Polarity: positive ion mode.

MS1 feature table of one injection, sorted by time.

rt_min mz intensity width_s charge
16.86 512.519 2.8e1 9 -
16.86 486.496 2.0e1 4 -
16.87 608.604 8.9e1 10 1
16.87 606.589 8.3e1 14 -
16.87 226.952 6.2e1 9 -
16.87 621.595 4.8e1 6 -
16.87 656.603 3.7e1 7 -
16.87 746.727 2.7e1 6 -
16.87 555.559 2.6e1 9 -
16.88 678.661 6.5e1 3 -
16.88 664.661 6.2e1 6 1
16.88 662.643 6.2e1 16 -
16.88 538.528 5.2e1 8 -
16.88 631.585 4.6e1 6 -
16.88 633.594 4.6e1 9 -
16.88 647.620 4.0e1 5 -
16.88 512.505 3.6e1 6 1
16.88 572.508 3.4e1 12 -
16.88 534.497 3.3e1 4 -
16.88 611.624 3.1e1 11 -
16.88 428.302 2.7e1 3 -
16.88 703.681 2.1e1 8 -
16.89 692.684 5.6e1 6 -
16.89 607.575 5.2e1 7 -
16.89 551.520 4.5e1 6 -
16.89 540.541 3.9e1 6 -
16.89 704.691 3.9e1 7 -
16.89 720.692 3.8e1 4 -
16.89 574.525 3.8e1 5 -
16.89 304.974 3.1e1 6 -
16.89 585.498 2.2e1 6 -
16.90 605.572 5.6e1 8 -
16.90 652.665 5.6e1 7 -
16.90 144.983 4.7e1 11 -
16.90 619.586 4.6e1 22 -
16.90 522.496 4.1e1 14 -
16.90 730.692 3.6e1 5 -
16.90 625.638 2.3e1 5 -
16.90 498.497 2.0e1 4 -
16.90 622.623 7.5e1 5 -
16.90 590.557 6.7e1 14 -
16.90 568.572 6.1e1 13 1
16.90 607.585 5.9e1 7 -
16.90 579.554 4.6e1 10 -
16.90 670.619 3.7e1 7 -
16.90 560.510 3.6e1 12 -
16.90 546.493 3.2e1 8 -
16.90 712.652 3.0e1 9 -
16.90 545.475 2.7e1 3 -
16.90 535.504 2.5e1 7 -
16.90 547.487 2.3e1 10 -
16.91 662.652 5.7e1 10 -
16.91 630.584 5.2e1 11 -
16.91 658.614 4.9e1 6 -
16.91 686.647 4.4e1 12 -
16.91 577.533 4.1e1 10 -
16.91 663.657 4.0e1 7 -
16.91 573.503 3.2e1 4 -
16.91 362.930 2.9e1 4 -
16.92 610.621 6.1e1 8 -
16.92 538.522 5.5e1 3 -
16.92 273.167 5.2e1 3 -
16.92 605.566 4.2e1 5 -
16.92 643.575 3.9e1 6 -
16.92 704.702 3.9e1 6 -
16.92 642.580 3.9e1 5 -
16.92 215.122 3.3e1 11 -
16.92 600.528 2.6e1 5 -
16.92 362.923 2.4e1 7 -
16.92 671.607 2.4e1 8 -
16.92 494.459 2.2e1 4 -
16.92 583.602 2.1e1 4 -
16.93 564.542 7.4e1 27 -
16.93 576.534 6.1e1 7 -
16.93 226.948 6.0e1 4 -
16.93 638.628 5.4e1 4 -
16.93 615.555 3.5e1 4 -
16.93 756.723 2.6e1 6 -
16.93 535.488 2.6e1 12 -
16.93 769.471 2.2e1 3 -
16.94 624.618 6.6e1 9 -
16.94 644.594 5.2e1 5 -
16.94 524.507 4.8e1 7 -
16.94 553.532 3.5e1 7 -
16.94 520.476 3.1e1 6 -
16.94 556.571 2.6e1 4 -
16.94 685.628 2.5e1 3 -
16.94 508.480 2.3e1 4 -
16.95 610.612 4.6e1 4 -
16.95 534.491 3.2e1 5 -
16.95 549.505 2.7e1 8 -
16.95 496.485 2.6e1 5 -
16.95 649.634 3.9e1 4 -
16.96 952.585 6.0e1 4 -
16.96 593.397 3.3e1 4 -
16.96 927.518 2.1e1 3 -
16.97 953.602 3.6e1 5 -
16.97 627.561 2.5e1 3 -
16.97 547.473 2.2e1 4 -
16.97 561.496 2.2e1 4 -
16.97 973.524 2.1e1 3 -
16.98 629.562 3.7e1 9 -
16.98 551.527 2.3e1 4 -
16.98 770.605 2.0e1 4 -
16.99 284.180 7.5e1 4 -
16.99 240.231 6.3e1 4 -
16.99 212.199 5.8e1 4 -
16.99 282.278 5.7e1 3 -
16.99 975.543 5.2e1 7 -
16.99 249.166 3.3e1 4 -
16.99 173.131 2.8e1 3 -
16.99 184.169 2.3e1 2 -
16.99 821.548 2.3e1 5 -
17.00 649.649 9.3e1 3 -
17.00 392.311 7.7e1 3 -
17.00 268.260 5.9e1 5 -
17.00 621.440 4.5e1 3 -
17.00 193.158 4.2e1 6 -
17.00 792.603 3.9e1 6 -
17.00 198.182 3.4e1 3 -
17.00 915.457 3.0e1 5 -
17.00 431.319 2.7e1 4 -
17.01 1274.898 6.0e1 4 1
17.01 376.319 5.9e1 4 -
17.01 211.165 3.8e1 5 -
17.01 175.145 3.6e1 5 -
17.01 1897.141 2.5e1 4 -
17.01 547.495 2.4e1 5 -
17.02 962.558 9.0e1 5 -
17.02 251.180 7.5e1 6 -
17.02 1066.560 4.3e1 7 1
17.03 583.592 3.7e1 8 -
17.03 391.281 3.2e1 9 -
17.03 1095.521 2.3e1 7 -
17.04 1028.550 7.0e1 7 -
17.04 854.449 5.8e1 8 -
17.04 644.605 5.1e1 6 -
17.04 273.168 4.0e1 4 -
17.04 928.546 3.4e1 8 -
17.04 393.301 2.8e1 4 -
17.04 570.588 2.7e1 3 -
17.04 587.519 2.5e1 5 -
17.05 651.637 5.0e1 4 -
17.05 792.588 4.6e1 9 -
17.05 628.569 3.7e1 4 -
17.05 663.661 3.6e1 5 -
17.05 1021.633 2.3e1 6 -
17.05 869.446 2.2e1 7 -
17.06 616.569 6.7e1 10 -
17.06 604.562 6.4e1 5 -
17.06 553.550 3.6e1 3 -
17.06 700.678 3.2e1 3 -
17.06 1067.576 2.4e1 4 -
17.06 967.515 2.1e1 3 -
17.06 144.980 5.4e1 7 -
17.06 526.529 4.7e1 8 -
17.06 574.519 4.6e1 6 -
17.06 821.539 3.4e1 11 -
17.06 525.508 3.2e1 5 -
17.06 916.443 2.7e1 4 -
17.06 855.451 2.5e1 4 -
17.07 676.656 7.7e1 4 -
17.07 568.568 7.3e1 10 -
17.07 579.554 5.0e1 13 -
17.07 563.531 4.6e1 7 -
17.07 702.681 4.5e1 5 -
17.07 229.142 3.3e1 5 -
17.07 742.708 3.2e1 3 -
17.07 508.486 3.0e1 3 -
17.07 494.458 3.0e1 4 -
17.07 512.508 2.7e1 6 -
17.08 562.523 6.3e1 5 -
17.08 593.578 6.0e1 5 -
17.08 643.585 5.0e1 11 -
17.08 537.509 3.3e1 6 -
17.08 639.666 2.2e1 5 -
17.09 618.586 9.5e1 15 -
17.09 624.628 7.0e1 6 -
17.09 661.634 5.5e1 6 -
17.09 665.667 4.5e1 15 -
17.09 642.590 4.1e1 7 -
17.09 792.575 3.5e1 5 -
17.09 724.662 3.2e1 4 -
17.09 498.491 3.1e1 4 -
17.09 368.388 2.9e1 3 -
17.09 716.705 2.9e1 5 -
17.09 523.490 2.4e1 5 -
17.10 630.586 7.5e1 14 -
17.10 638.637 6.4e1 5 -
17.10 581.574 5.5e1 11 -
17.10 637.624 5.4e1 8 -
17.10 602.558 5.4e1 7 -
17.10 577.539 4.6e1 6 -
17.10 915.442 4.4e1 6 -
17.10 569.581 4.1e1 13 -
17.10 680.697 4.0e1 7 -
17.10 601.536 3.7e1 14 -
17.10 556.565 3.7e1 4 -
17.10 748.524 3.3e1 3 -
17.10 182.189 3.3e1 6 -
17.10 680.481 3.2e1 6 -
17.10 1103.744 3.1e1 6 -
17.10 744.732 2.9e1 5 -
17.10 506.459 2.0e1 8 -
17.11 742.484 8.3e1 4 -
17.11 593.570 6.3e1 6 -
17.11 666.671 5.8e1 7 -
17.11 540.547 5.4e1 6 -
17.11 736.532 4.3e1 6 -
17.11 534.496 4.3e1 7 -
17.11 859.597 4.1e1 4 -
17.11 586.518 3.9e1 9 -
17.11 669.600 3.7e1 6 -
17.11 627.545 3.5e1 8 -
17.11 689.671 3.2e1 6 -
17.11 496.481 3.0e1 7 -
17.11 555.556 2.7e1 6 -
17.11 667.694 2.3e1 2 -
17.11 528.540 2.2e1 5 -
17.12 560.510 5.4e1 12 -
17.12 706.697 4.9e1 6 -
17.12 743.498 4.7e1 6 -
17.12 443.318 4.6e1 6 -
17.12 597.606 3.7e1 5 -
17.12 558.494 3.2e1 9 -
17.12 712.650 2.7e1 7 -
17.12 585.485 2.5e1 10 -
17.12 740.680 2.3e1 3 -
17.12 686.177 2.1e1 5 -
17.12 747.512 8.1e1 4 -
17.12 621.597 6.8e1 7 -
17.12 614.551 5.6e1 2 -
17.12 645.593 5.3e1 7 -
17.12 663.647 5.1e1 8 -
17.12 575.520 4.3e1 17 -
17.12 512.517 4.0e1 4 -
17.12 518.455 2.8e1 4 -
17.12 723.700 2.5e1 4 -
17.12 701.401 2.3e1 6 -
17.13 674.647 5.9e1 15 -
17.13 273.167 5.4e1 3 -
17.13 732.707 4.6e1 4 -
17.13 760.742 3.1e1 7 -
17.13 304.973 3.0e1 6 -
17.13 689.165 2.9e1 4 -
17.13 355.277 2.4e1 7 -
17.14 604.571 9.2e1 27 -
17.14 554.556 7.2e1 15 -
17.14 579.563 5.0e1 3 -
17.14 694.682 4.8e1 4 -
17.14 567.563 4.6e1 11 -
17.14 362.922 4.1e1 8 -
17.14 584.596 3.8e1 8 -
17.14 684.204 3.5e1 6 -
17.14 586.527 3.5e1 4 -
17.14 573.498 3.1e1 11 -
17.14 544.469 2.2e1 9 -
17.14 507.466 2.1e1 5 -
17.15 562.523 6.8e1 8 -
17.15 524.511 5.7e1 16 -
17.15 574.529 5.6e1 15 -
17.15 548.504 5.6e1 5 -
17.15 747.527 5.6e1 2 -
17.15 720.697 5.3e1 6 -
17.15 672.630 5.3e1 9 -
17.15 615.549 4.5e1 11 -
17.15 684.191 3.8e1 10 -
17.15 551.525 3.5e1 5 -
17.15 599.510 3.5e1 12 -
17.15 625.636 3.5e1 5 -
17.15 572.504 3.3e1 6 -
17.15 571.476 2.8e1 8 -
17.15 547.489 2.7e1 5 -
17.16 582.585 8.2e1 20 -
17.16 552.540 7.7e1 22 -
17.16 642.579 5.5e1 3 -
17.16 716.680 4.6e1 3 -
17.16 587.513 3.8e1 4 -
17.16 726.679 3.6e1 12 -
17.16 542.557 2.8e1 5 -
17.16 530.468 2.2e1 5 -
17.16 543.455 2.1e1 9 -
17.17 660.629 8.4e1 11 -
17.17 688.659 6.9e1 14 -
17.17 540.537 5.8e1 10 -
17.17 623.627 5.2e1 5 -
17.17 659.611 4.4e1 12 -
17.17 675.651 3.6e1 3 -
17.17 714.679 3.4e1 12 -
17.17 689.146 3.0e1 5 -
17.17 541.548 2.9e1 15 -
17.17 644.610 7.5e1 2 -
17.17 582.592 7.3e1 5 -
17.17 617.569 5.7e1 23 -
17.17 649.634 5.1e1 6 -
17.17 570.591 4.5e1 14 -
17.17 700.666 3.8e1 6 -
17.17 598.625 3.0e1 5 -
17.18 610.615 8.8e1 7 -
17.18 676.664 6.6e1 4 -
17.18 686.644 6.2e1 10 -
17.18 637.640 6.0e1 6 -
17.18 704.691 6.0e1 13 -
17.18 619.588 5.7e1 11 -
17.18 679.674 4.6e1 7 -
17.18 758.723 3.1e1 3 -
17.18 744.717 3.0e1 5 -
17.18 512.516 2.8e1 3 -
17.18 509.473 2.2e1 4 -
17.19 421.323 8.0e1 4 -
17.19 621.605 7.6e1 10 -
17.19 692.689 6.4e1 8 -
17.19 656.606 5.3e1 10 -
17.19 702.678 4.8e1 7 1
17.19 146.980 3.0e1 16 -
17.19 215.128 3.0e1 5 -
17.20 646.618 9.5e1 22 -
17.20 588.541 6.3e1 17 -
17.20 536.509 5.9e1 15 -
17.20 651.647 5.4e1 7 -
17.20 587.524 3.6e1 7 -
17.20 182.189 3.4e1 10 -
17.20 532.474 3.3e1 13 -
17.20 742.700 3.3e1 4 -
17.20 506.458 2.8e1 4 -
17.20 653.679 2.6e1 5 -
17.20 545.480 2.4e1 6 -
17.20 667.689 2.4e1 5 -
17.20 498.888 2.0e1 3 -
17.21 658.615 7.0e1 12 -
17.21 522.499 5.0e1 12 -
17.21 420.319 4.5e1 9 -
17.21 619.443 3.5e1 8 -
17.22 265.960 8.7e1 11 -
17.22 644.599 7.8e1 3 -
17.22 430.907 5.7e1 14 -
17.22 563.522 5.1e1 10 -
17.23 650.644 9.9e1 16 -
17.23 648.631 9.7e1 16 1
17.23 619.583 6.4e1 27 -
17.23 581.568 6.2e1 9 -
17.23 684.623 4.8e1 5 -
17.23 401.933 3.2e1 8 -
17.23 571.491 3.1e1 5 -
17.23 738.687 3.0e1 9 -
17.23 555.567 2.9e1 4 -
17.23 638.646 8.3e1 9 -
17.23 607.592 8.0e1 13 -
17.23 593.571 6.9e1 4 -
17.23 605.567 6.1e1 11 -
17.23 443.324 5.8e1 16 -
17.23 661.641 5.4e1 2 -
17.23 600.537 5.4e1 4 -
17.23 572.511 4.1e1 7 -
17.23 541.536 3.4e1 5 -
17.24 680.656 6.7e1 6 -
17.24 609.608 6.4e1 4 -
17.24 603.549 6.3e1 24 -
17.24 399.314 4.9e1 6 -
17.24 730.690 4.5e1 8 -
17.24 535.491 4.4e1 13 -
17.24 669.597 3.8e1 7 -
17.24 229.141 3.1e1 2 -
17.24 545.470 2.8e1 7 -
17.24 639.538 2.8e1 4 -
17.24 754.703 2.5e1 6 -
17.24 464.391 2.4e1 4 -
17.25 616.566 8.0e1 32 -
17.25 642.581 5.6e1 9 -
17.25 629.564 5.4e1 14 -
17.25 627.551 4.4e1 3 -
17.25 601.540 3.8e1 6 -
17.25 586.517 3.8e1 5 -
17.25 498.494 3.3e1 16 -
17.25 102.128 3.1e1 4 -
17.25 742.689 2.9e1 4 -
17.25 482.461 2.6e1 11 -
17.25 504.447 2.1e1 5 -
17.25 748.677 2.1e1 6 -
17.26 610.608 8.3e1 7 -
17.26 399.307 4.9e1 4 -
17.26 589.530 4.7e1 9 -
17.26 700.658 4.5e1 5 -
17.26 615.544 4.4e1 5 -
17.26 537.511 4.1e1 8 -
17.26 583.594 4.0e1 6 -
17.26 597.508 2.7e1 7 -
17.27 554.554 6.9e1 11 -
17.27 548.510 5.9e1 12 -
17.27 696.656 5.2e1 3 -
17.27 684.634 4.8e1 7 -
17.28 265.959 9.3e1 5 -
17.28 568.571 8.3e1 28 -
17.28 664.656 8.2e1 11 -
17.28 538.525 7.4e1 25 1
17.28 469.924 4.1e1 13 -
17.28 728.688 3.9e1 7 1
17.28 549.508 3.7e1 4 -
17.28 613.530 3.7e1 4 -
17.28 594.581 9.4e1 5 -
